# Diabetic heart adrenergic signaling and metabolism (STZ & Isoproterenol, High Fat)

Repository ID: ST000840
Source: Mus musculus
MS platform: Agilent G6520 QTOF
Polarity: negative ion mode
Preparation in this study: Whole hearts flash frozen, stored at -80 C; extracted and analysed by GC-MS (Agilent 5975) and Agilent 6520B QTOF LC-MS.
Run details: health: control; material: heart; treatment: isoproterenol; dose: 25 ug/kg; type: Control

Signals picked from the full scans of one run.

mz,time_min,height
405.011,22.40,2.1e3
154.987,22.44,2.5e3
67.015,22.44,1.8e3
391.016,22.44,1.4e3
270.945,22.44,8.4e2
250.966,22.44,8.3e2
300.999,22.45,1.1e3
410.064,22.47,1.4e3
378.977,22.49,1.5e3
432.922,22.49,8.6e2
296.983,22.50,2.5e3
764.025,22.52,2.4e3
489.038,22.52,7.8e2
301.002,22.54,1.2e3
155.939,22.55,9.7e2
280.224,22.59,8.4e2
528.906,22.60,1.4e3
174.948,22.60,1.4e3
176.036,22.64,8.8e2
184.977,22.65,1.5e3
312.892,22.65,1.2e3
310.887,22.65,9.5e2
196.967,22.77,1.4e3
272.870,22.80,2.1e3
168.982,22.82,2.4e3
257.913,22.82,1.5e3
262.991,22.84,1.3e3
346.043,22.85,1.0e3
451.934,22.85,9.5e2
260.909,22.87,1.1e3
194.901,22.90,2.6e3
314.893,22.90,9.2e2
138.932,22.92,1.2e3
293.982,22.95,8.6e2
116.953,22.97,1.7e3
259.910,22.97,1.7e3
461.252,22.97,8.2e2
196.895,23.02,1.5e3
350.844,23.07,8.8e2
174.946,23.08,1.9e3
